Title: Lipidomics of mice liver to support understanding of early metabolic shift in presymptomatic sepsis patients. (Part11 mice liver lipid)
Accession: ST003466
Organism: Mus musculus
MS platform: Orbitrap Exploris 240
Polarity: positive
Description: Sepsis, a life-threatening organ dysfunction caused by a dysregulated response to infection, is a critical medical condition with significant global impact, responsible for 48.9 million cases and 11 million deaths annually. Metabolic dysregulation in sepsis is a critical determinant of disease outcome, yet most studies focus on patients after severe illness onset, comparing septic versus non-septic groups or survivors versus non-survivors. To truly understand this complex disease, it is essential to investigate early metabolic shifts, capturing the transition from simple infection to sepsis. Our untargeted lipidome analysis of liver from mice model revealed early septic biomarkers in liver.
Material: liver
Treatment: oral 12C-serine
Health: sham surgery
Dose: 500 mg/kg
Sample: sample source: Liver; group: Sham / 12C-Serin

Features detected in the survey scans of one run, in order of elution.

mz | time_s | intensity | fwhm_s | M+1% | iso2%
942.754 | 922 | 9.9e5 | 6 | 71 | 24
963.684 | 922 | 7.2e5 | 5 | 59 | 32
994.330 | 922 | 1.3e5 | 7 | - | -
947.711 | 923 | 6.3e5 | 6 | 73 | 24
998.817 | 923 | 3.8e5 | 6 | 74 | -
970.786 | 923 | 2.0e5 | 7 | 67 | -
984.800 | 923 | 1.9e5 | 7 | 72 | 30
764.676 | 923 | 3.6e5 | 5 | 57 | 20
820.738 | 923 | 1.9e5 | 5 | 63 | -
785.607 | 923 | 1.3e5 | 4 | 64 | -
992.772 | 924 | 5.8e5 | 4 | 76 | 29
1013.699 | 924 | 4.4e5 | 4 | 79 | 32
997.728 | 924 | 3.7e5 | 4 | 83 | 32
1443.006 | 924 | 3.5e5 | 5 | 87 | 43
926.759 | 924 | 3.0e5 | 4 | 63 | -
870.696 | 924 | 2.9e5 | 4 | - | -
1048.836 | 924 | 2.1e5 | 4 | 72 | 28
769.632 | 924 | 2.1e5 | 5 | 47 | -
1447.962 | 924 | 1.2e5 | 5 | 101 | 57
995.331 | 924 | 1.1e5 | 7 | 97 | 73
806.722 | 924 | 1.1e5 | 5 | - | -
790.691 | 925 | 2.8e5 | 7 | 64 | -
795.648 | 925 | 1.9e5 | 6 | 59 | -
1034.819 | 925 | 1.6e5 | 5 | 64 | -
875.652 | 925 | 1.4e5 | 8 | - | -
811.621 | 925 | 1.4e5 | 7 | 56 | -
846.754 | 925 | 2.2e5 | 6 | 57 | -
887.653 | 925 | 1.5e5 | 14 | - | -
1130.319 | 925 | 1.3e5 | 7 | 64 | -
866.724 | 926 | 2.3e5 | 13 | 67 | -
923.788 | 926 | 1.1e5 | 12 | - | -
1473.976 | 927 | 5.3e5 | 5 | 80 | 46
1451.995 | 927 | 1.7e5 | 5 | 101 | 61
871.680 | 927 | 1.5e5 | 3 | 70 | -
1495.949 | 927 | 1.2e5 | 4 | 101 | -
648.738 | 927 | 2.0e5 | 5 | 47 | -
858.755 | 927 | 1.3e5 | 5 | 62 | -
821.663 | 928 | 3.0e5 | 7 | 60 | 21
872.770 | 928 | 2.3e5 | 7 | 64 | 21
623.002 | 928 | 1.7e5 | 3 | 84 | -
816.707 | 929 | 4.5e5 | 7 | 53 | -
837.638 | 929 | 2.1e5 | 7 | 57 | -
842.723 | 932 | 9.1e5 | 7 | 62 | 23
847.678 | 932 | 5.9e5 | 6 | 57 | 17
863.652 | 932 | 4.5e5 | 6 | 57 | 20
1024.832 | 932 | 2.5e5 | 5 | 67 | -
884.769 | 932 | 2.2e5 | 6 | 45 | -
994.787 | 932 | 1.9e5 | 3 | 76 | -
996.799 | 932 | 1.8e5 | 5 | 64 | -
999.745 | 932 | 1.2e5 | 3 | 91 | -
968.770 | 932 | 7.0e5 | 5 | 73 | -
973.726 | 932 | 4.9e5 | 4 | 68 | 25
989.699 | 932 | 4.7e5 | 5 | 67 | 34
898.784 | 932 | 4.6e5 | 7 | 69 | 22
1010.815 | 932 | 1.5e5 | 5 | - | -
666.001 | 932 | 1.1e5 | 28 | - | -
892.739 | 934 | 9.0e5 | 5 | 64 | -
913.668 | 934 | 5.5e5 | 5 | 64 | -
897.697 | 934 | 5.4e5 | 5 | 66 | -
934.786 | 934 | 2.1e5 | 5 | - | -
481.413 | 934 | 1.8e5 | 3 | 65 | -
910.786 | 934 | 6.0e5 | 7 | 68 | -
949.804 | 934 | 2.4e5 | 11 | - | -
778.580 | 935 | 1.3e5 | 11 | - | -
686.440 | 935 | 1.2e5 | 43 | - | -
909.763 | 935 | 1.2e5 | 12 | - | -
960.801 | 936 | 6.5e5 | 6 | 82 | -
934.879 | 936 | 1.8e5 | 7 | 60 | -
926.721 | 936 | 1.3e5 | 3 | - | -
959.781 | 937 | 1.2e5 | 7 | - | -
636.478 | 937 | 1.1e5 | 5 | - | -
923.788 | 937 | 7.4e5 | 5 | - | -
935.782 | 937 | 2.6e5 | 5 | - | -
543.340 | 937 | 1.5e5 | 22 | - | -
791.587 | 937 | 1.4e5 | 9 | - | -
1069.352 | 937 | 1.3e5 | 5 | 92 | -
1068.350 | 937 | 1.1e5 | 5 | - | -
690.500 | 937 | 1.1e5 | 21 | - | -
835.679 | 938 | 1.3e5 | 5 | 55 | -
972.801 | 938 | 1.1e6 | 5 | 70 | -
985.794 | 938 | 2.0e5 | 5 | - | -
830.724 | 939 | 2.5e5 | 4 | 42 | -
1202.332 | 939 | 1.3e5 | 3 | 101 | 82
1471.037 | 940 | 2.9e5 | 5 | 78 | 39
1475.992 | 940 | 1.2e5 | 5 | 80 | -
857.740 | 940 | 1.2e5 | 9 | 61 | -
886.784 | 940 | 1.1e5 | 6 | 52 | -
790.587 | 940 | 1.1e5 | 19 | - | -
880.717 | 940 | 4.8e5 | 4 | 66 | -
908.750 | 940 | 1.5e5 | 5 | - | -
968.770 | 941 | 5.0e5 | 4 | 64 | -
973.726 | 941 | 4.1e5 | 4 | 72 | -
989.699 | 941 | 3.5e5 | 3 | 71 | -
885.673 | 941 | 2.8e5 | 4 | 57 | -
996.797 | 941 | 2.1e5 | 5 | - | -
1024.832 | 941 | 2.1e5 | 4 | 59 | -
901.651 | 941 | 1.4e5 | 5 | - | -
970.784 | 942 | 5.5e5 | 5 | 57 | -
991.712 | 942 | 3.5e5 | 5 | 69 | -
994.786 | 942 | 3.1e5 | 4 | 65 | -
1015.715 | 942 | 2.0e5 | 5 | 88 | -
999.741 | 942 | 1.9e5 | 4 | 67 | -
1012.830 | 942 | 1.2e5 | 5 | 76 | -
1050.850 | 942 | 1.1e5 | 3 | - | -
752.634 | 942 | 1.1e5 | 3 | - | -
975.741 | 942 | 3.3e5 | 5 | - | -
740.676 | 942 | 3.1e5 | 8 | 50 | -
1026.846 | 942 | 2.2e5 | 5 | - | -
796.739 | 942 | 1.7e5 | 12 | 52 | -
771.647 | 942 | 1.4e5 | 5 | - | -
779.107 | 942 | 1.4e5 | 3 | - | -
766.692 | 943 | 2.6e5 | 5 | 54 | -
856.737 | 943 | 2.0e5 | 9 | - | -
745.629 | 943 | 1.9e5 | 6 | 47 | -
822.753 | 943 | 1.3e5 | 7 | 68 | -
813.637 | 944 | 2.6e5 | 5 | 49 | -
882.756 | 944 | 2.2e5 | 6 | 61 | -
887.709 | 944 | 1.5e5 | 7 | 61 | -
927.683 | 944 | 1.4e5 | 5 | 81 | -
911.713 | 944 | 1.3e5 | 4 | 80 | -
792.707 | 945 | 8.5e5 | 5 | 49 | 16
797.663 | 945 | 4.9e5 | 5 | 55 | 17
906.754 | 945 | 2.6e5 | 4 | 54 | -
834.754 | 945 | 1.7e5 | 6 | 60 | -
848.769 | 946 | 4.4e5 | 5 | 59 | 25
839.654 | 946 | 8.0e5 | 5 | 52 | 25
860.770 | 946 | 5.0e5 | 6 | 59 | 23
952.747 | 946 | 4.5e5 | 5 | 35 | -
968.719 | 946 | 3.8e5 | 5 | - | -
989.836 | 946 | 2.0e5 | 5 | - | -
932.770 | 946 | 1.5e5 | 5 | 66 | -
732.545 | 946 | 1.3e5 | 22 | 68 | -
701.192 | 947 | 1.5e5 | 6 | - | -
687.506 | 948 | 1.2e5 | 9 | - | -
243.942 | 948 | 1.2e5 | 40 | - | -
637.017 | 948 | 2.7e5 | 3 | 80 | -
885.766 | 948 | 2.4e5 | 9 | - | -
918.689 | 948 | 1.9e5 | 3 | - | -
779.250 | 948 | 1.6e5 | 3 | - | -
660.489 | 948 | 1.6e5 | 18 | 61 | -
521.328 | 948 | 1.3e5 | 5 | - | -
694.521 | 948 | 1.2e5 | 40 | 112 | -
217.105 | 948 | 1.2e5 | 34 | - | -
970.786 | 949 | 7.1e5 | 5 | 74 | -
944.770 | 949 | 6.7e5 | 5 | 69 | -
975.741 | 949 | 3.7e5 | 5 | 63 | -
1000.832 | 949 | 3.0e5 | 4 | 68 | -
998.813 | 949 | 1.9e5 | 6 | 95 | -
781.581 | 949 | 1.8e5 | 7 | - | -
734.530 | 949 | 1.3e5 | 6 | - | -
934.673 | 949 | 1.2e5 | 4 | - | -
910.664 | 949 | 1.1e5 | 3 | - | -
949.729 | 950 | 3.9e5 | 4 | 56 | -
991.716 | 950 | 3.3e5 | 5 | 86 | 75
1026.848 | 950 | 2.2e5 | 4 | 91 | -
897.666 | 950 | 2.1e5 | 5 | - | -
798.596 | 950 | 1.3e5 | 5 | - | -
685.203 | 950 | 1.3e5 | 7 | - | -
549.507 | 950 | 1.2e5 | 9 | - | -
972.798 | 950 | 6.0e5 | 5 | - | -
743.543 | 950 | 2.1e5 | 3 | - | -
396.332 | 950 | 1.9e5 | 135 | - | -
724.535 | 950 | 1.2e5 | 6 | - | -
911.782 | 951 | 5.0e5 | 8 | - | -
884.762 | 951 | 2.1e5 | 9 | - | -
394.353 | 951 | 1.9e5 | 12 | - | -
432.280 | 951 | 1.8e5 | 58 | - | -
681.846 | 951 | 1.6e5 | 11 | 107 | -
1277.355 | 951 | 1.5e5 | 3 | - | -
702.536 | 951 | 1.3e5 | 12 | - | -
430.914 | 951 | 1.1e5 | 30 | - | -
1006.722 | 952 | 1.9e5 | 3 | - | -
748.547 | 952 | 1.6e5 | 11 | - | -
499.314 | 952 | 1.3e5 | 7 | 58 | -
327.201 | 952 | 1.3e5 | 11 | - | -
937.802 | 952 | 6.8e5 | 9 | - | -
760.463 | 952 | 2.5e5 | 9 | - | -
331.248 | 952 | 1.9e5 | 44 | - | -
720.873 | 952 | 1.8e5 | 13 | - | -
754.691 | 952 | 1.7e5 | 7 | - | -
771.566 | 952 | 1.7e5 | 3 | - | -
223.064 | 952 | 1.6e5 | 58 | - | -
459.361 | 952 | 1.4e5 | 8 | - | -
966.845 | 953 | 5.0e5 | 5 | - | -
739.886 | 953 | 2.7e5 | 6 | 68 | -
643.486 | 953 | 2.5e5 | 7 | 63 | -
759.231 | 953 | 2.5e5 | 11 | 53 | -
556.442 | 953 | 2.4e5 | 40 | - | -
803.590 | 953 | 2.3e5 | 7 | - | -
782.082 | 953 | 2.0e5 | 12 | - | -
764.571 | 953 | 1.9e5 | 7 | - | -
745.547 | 953 | 1.5e5 | 14 | - | -
554.176 | 953 | 1.4e5 | 12 | - | -
672.411 | 953 | 1.4e5 | 38 | - | -
759.901 | 953 | 1.3e5 | 16 | 101 | -
985.230 | 953 | 1.2e5 | 8 | - | -
203.086 | 954 | 5.6e5 | 8 | - | -
623.803 | 954 | 1.9e5 | 6 | - | -
704.516 | 954 | 1.8e5 | 5 | - | -
780.709 | 954 | 1.4e5 | 12 | - | -
646.475 | 954 | 1.4e5 | 21 | - | -
294.939 | 954 | 1.3e5 | 26 | - | -
596.223 | 954 | 1.2e5 | 44 | - | -
707.587 | 954 | 6.9e5 | 11 | - | -
300.145 | 954 | 6.2e5 | 486 | - | -
726.643 | 954 | 3.6e5 | 6 | 66 | -
908.770 | 954 | 3.0e5 | 5 | 70 | -
910.785 | 954 | 2.7e5 | 5 | - | -
934.785 | 954 | 2.2e5 | 5 | - | -
798.263 | 954 | 2.0e5 | 5 | - | -
731.534 | 954 | 2.0e5 | 7 | - | -
784.723 | 954 | 1.9e5 | 8 | - | -
476.306 | 954 | 1.8e5 | 9 | - | -
960.688 | 954 | 1.8e5 | 5 | - | -
227.450 | 954 | 1.8e5 | 8 | - | -
658.510 | 954 | 1.6e5 | 31 | - | -
602.448 | 954 | 1.5e5 | 16 | - | -
527.435 | 954 | 1.4e5 | 24 | - | -
658.477 | 954 | 1.3e5 | 9 | - | -
741.542 | 954 | 1.2e5 | 7 | - | -
656.401 | 954 | 1.1e5 | 30 | - | -
701.855 | 954 | 1.1e5 | 10 | - | -
981.863 | 955 | 2.9e5 | 5 | - | -
839.622 | 955 | 1.9e5 | 10 | - | -
790.586 | 955 | 1.9e5 | 7 | - | -
724.042 | 955 | 1.6e5 | 14 | - | -
227.175 | 955 | 1.5e5 | 7 | - | -
706.524 | 955 | 1.5e5 | 7 | - | -
346.009 | 955 | 1.2e5 | 24 | - | -
335.279 | 955 | 1.2e5 | 6 | - | -
961.797 | 956 | 4.3e5 | 3 | - | -
806.723 | 956 | 2.4e5 | 5 | - | -
687.505 | 956 | 2.3e5 | 4 | - | -
994.731 | 956 | 1.9e5 | 9 | - | -
778.580 | 956 | 1.7e5 | 12 | - | -
224.956 | 956 | 1.7e5 | 12 | - | -
740.552 | 956 | 1.5e5 | 7 | - | -
888.801 | 956 | 3.1e5 | 5 | - | -
274.274 | 956 | 2.4e5 | 107 | - | -
750.555 | 956 | 2.4e5 | 18 | - | -
708.588 | 956 | 1.8e5 | 9 | - | -
772.568 | 956 | 1.7e5 | 7 | - | -
332.331 | 956 | 1.5e5 | 45 | - | -
849.518 | 956 | 1.2e5 | 4 | - | -
972.801 | 957 | 5.9e5 | 7 | 73 | -
832.739 | 957 | 4.8e5 | 5 | 68 | -
837.694 | 957 | 2.5e5 | 5 | - | -
721.553 | 957 | 1.1e6 | 10 | 52 | -
977.760 | 957 | 2.1e5 | 5 | 76 | 38
432.280 | 957 | 1.7e5 | 10 | - | -
217.105 | 958 | 1.1e5 | 11 | - | -
863.710 | 959 | 8.7e5 | 5 | 51 | 18
879.685 | 959 | 4.7e5 | 5 | 61 | 22
760.226 | 959 | 1.9e5 | 10 | - | -
869.647 | 959 | 1.3e5 | 5 | - | -
350.892 | 959 | 1.3e5 | 7 | - | -
565.354 | 959 | 1.2e5 | 6 | - | -
915.820 | 959 | 4.2e5 | 5 | 41 | -
741.652 | 959 | 2.6e5 | 9 | - | -
884.770 | 960 | 1.0e6 | 5 | 62 | -
889.726 | 960 | 5.5e5 | 5 | 65 | 17
905.699 | 960 | 3.4e5 | 5 | 68 | 26
953.758 | 962 | 1.1e6 | 5 | 56 | 29
992.738 | 962 | 1.3e5 | 9 | - | -
779.575 | 962 | 1.2e5 | 3 | - | -
832.505 | 962 | 1.1e5 | 6 | - | -
768.708 | 963 | 6.1e5 | 7 | 61 | -
970.734 | 963 | 5.4e5 | 5 | 46 | -
799.678 | 963 | 5.1e5 | 5 | 56 | -
1006.872 | 963 | 3.2e5 | 5 | - | -
991.852 | 963 | 2.9e5 | 7 | 60 | -
937.798 | 963 | 2.8e5 | 5 | - | -
216.923 | 963 | 2.4e5 | 52 | - | -
815.652 | 963 | 2.3e5 | 3 | 65 | -
720.538 | 963 | 2.3e5 | 9 | - | -
459.361 | 963 | 1.4e5 | 7 | - | -
1006.721 | 963 | 1.3e5 | 9 | - | -
909.774 | 963 | 1.3e5 | 3 | - | -
898.168 | 963 | 1.2e5 | 7 | - | -
850.783 | 963 | 6.8e5 | 6 | 58 | -
920.705 | 963 | 3.3e5 | 5 | - | -
258.098 | 963 | 2.7e5 | 94 | - | -
910.784 | 963 | 2.6e5 | 5 | - | -
955.710 | 963 | 1.5e5 | 7 | - | -
789.637 | 963 | 1.5e5 | 3 | - | -
998.817 | 963 | 1.2e5 | 3 | - | -
1040.635 | 963 | 1.2e5 | 8 | - | -
841.668 | 964 | 1.1e6 | 5 | 60 | 23
824.769 | 964 | 4.2e5 | 6 | - | -
836.769 | 964 | 2.2e5 | 4 | 78 | -
722.581 | 964 | 1.6e5 | 3 | - | -
817.275 | 964 | 1.5e5 | 5 | - | -
995.735 | 964 | 1.4e5 | 11 | - | -
862.785 | 965 | 1.1e6 | 5 | 63 | 24
910.669 | 965 | 2.1e5 | 4 | - | -
810.755 | 965 | 2.0e5 | 7 | - | -
739.548 | 965 | 2.0e5 | 5 | - | -
716.522 | 965 | 1.6e5 | 11 | - | -
764.573 | 966 | 1.9e5 | 9 | - | -
886.785 | 968 | 1.0e6 | 4 | 52 | -
974.816 | 968 | 8.7e5 | 5 | 48 | -
664.458 | 968 | 5.5e5 | 5 | - | -
600.468 | 968 | 2.4e5 | 9 | - | -
913.797 | 969 | 1.0e6 | 6 | - | -
968.862 | 969 | 6.3e5 | 6 | 65 | -
935.683 | 969 | 5.4e5 | 6 | 56 | -
723.537 | 969 | 5.2e5 | 5 | - | -
484.384 | 969 | 3.9e5 | 7 | - | -
983.880 | 969 | 3.7e5 | 6 | - | -
468.389 | 969 | 3.5e5 | 7 | - | -
218.195 | 969 | 3.4e5 | 5 | - | -
227.449 | 969 | 3.3e5 | 6 | - | -
660.488 | 969 | 2.6e5 | 6 | - | -
514.395 | 969 | 2.1e5 | 12 | - | -
962.703 | 969 | 8.8e5 | 4 | 65 | 30
972.732 | 969 | 4.0e5 | 3 | - | -
440.358 | 969 | 4.0e5 | 8 | - | -
570.458 | 969 | 3.8e5 | 55 | - | -
278.893 | 969 | 2.7e5 | 69 | - | -
691.507 | 969 | 2.4e5 | 8 | - | -
752.562 | 970 | 3.8e5 | 7 | - | -
714.618 | 971 | 3.7e5 | 3 | 71 | -
614.483 | 971 | 2.1e5 | 14 | - | -
782.723 | 971 | 4.9e5 | 8 | 59 | 28
338.342 | 971 | 2.6e5 | 11 | - | -
424.897 | 971 | 2.1e5 | 13 | - | -
961.699 | 971 | 1.9e5 | 3 | - | -
1004.864 | 972 | 1.1e6 | 5 | 84 | -
990.849 | 972 | 5.4e5 | 6 | 76 | -
977.835 | 972 | 4.5e5 | 4 | - | -
216.923 | 972 | 2.4e5 | 12 | - | -
839.787 | 972 | 1.9e5 | 7 | - | -
521.328 | 972 | 1.5e5 | 5 | - | -
700.426 | 972 | 1.4e5 | 5 | - | -
856.637 | 972 | 1.1e5 | 6 | - | -
953.757 | 973 | 1.2e6 | 5 | 62 | -
966.846 | 973 | 1.2e6 | 5 | 47 | -
969.731 | 973 | 1.0e6 | 4 | 57 | -
808.739 | 973 | 2.8e5 | 7 | 59 | -
917.699 | 973 | 1.9e5 | 3 | - | -
762.563 | 973 | 1.8e5 | 3 | - | -
979.774 | 973 | 2.1e5 | 5 | 55 | -
220.935 | 973 | 2.0e5 | 13 | - | -
995.746 | 973 | 2.0e5 | 4 | 69 | -
788.680 | 973 | 1.6e5 | 5 | - | -
430.914 | 973 | 1.4e5 | 11 | - | -
1030.880 | 974 | 1.2e5 | 3 | 96 | -
917.836 | 975 | 7.8e5 | 5 | - | -
705.582 | 975 | 3.7e5 | 13 | 53 | -
839.709 | 975 | 3.6e5 | 6 | 56 | -
721.580 | 975 | 3.4e5 | 20 | 54 | -
855.684 | 975 | 1.8e5 | 4 | 66 | -
1101.313 | 975 | 1.3e5 | 4 | - | -
881.699 | 976 | 7.5e5 | 5 | 64 | 28
1007.727 | 976 | 1.3e5 | 4 | - | -
758.666 | 976 | 1.2e5 | 10 | - | -
907.715 | 977 | 5.1e5 | 5 | 64 | 33
356.909 | 977 | 1.4e5 | 12 | - | -
891.741 | 977 | 9.6e5 | 5 | 56 | 18
955.772 | 977 | 7.9e5 | 5 | 60 | 24
245.100 | 977 | 1.7e5 | 11 | - | -
971.747 | 978 | 5.8e5 | 5 | 72 | 27
1006.879 | 978 | 5.5e5 | 7 | 71 | 41
992.864 | 978 | 2.6e5 | 8 | 68 | 45
685.436 | 978 | 1.9e5 | 11 | - | -
917.757 | 978 | 1.8e5 | 3 | 82 | -
912.801 | 979 | 3.8e5 | 5 | - | -
750.556 | 979 | 1.2e5 | 8 | - | -
243.942 | 979 | 1.2e5 | 9 | - | -
598.453 | 979 | 1.1e5 | 9 | - | -
940.833 | 979 | 1.0e6 | 5 | 61 | -
939.814 | 979 | 2.1e5 | 3 | - | -
690.501 | 979 | 1.1e5 | 8 | - | -
565.354 | 980 | 1.3e5 | 7 | - | -
899.875 | 981 | 3.1e5 | 3 | - | -
527.435 | 981 | 1.6e5 | 9 | - | -
751.555 | 981 | 1.3e5 | 8 | - | -
304.896 | 981 | 1.1e5 | 10 | - | -
884.854 | 981 | 7.5e5 | 4 | - | -
855.813 | 981 | 6.7e5 | 3 | 87 | -
833.748 | 981 | 6.2e5 | 4 | - | -
801.694 | 981 | 4.6e5 | 4 | - | -
870.832 | 981 | 4.5e5 | 4 | - | -
913.893 | 981 | 2.9e5 | 3 | - | -
902.742 | 981 | 2.3e5 | 3 | - | -
759.230 | 981 | 2.1e5 | 9 | - | -
848.516 | 981 | 1.7e5 | 11 | - | -
487.393 | 981 | 1.1e5 | 9 | - | -
695.022 | 981 | 1.1e5 | 11 | - | -
843.684 | 982 | 7.7e5 | 3 | 44 | -
849.724 | 982 | 2.9e5 | 3 | - | -
864.801 | 983 | 9.9e5 | 4 | 42 | -
852.798 | 983 | 9.3e5 | 5 | 51 | -
796.739 | 983 | 1.2e6 | 6 | 62 | 29
838.786 | 983 | 3.1e5 | 4 | - | -
764.570 | 984 | 3.8e5 | 6 | - | -
960.883 | 984 | 3.7e5 | 5 | - | -
528.411 | 984 | 2.9e5 | 7 | - | -
947.730 | 984 | 9.0e5 | 4 | 85 | -
888.801 | 984 | 7.7e5 | 5 | 65 | -
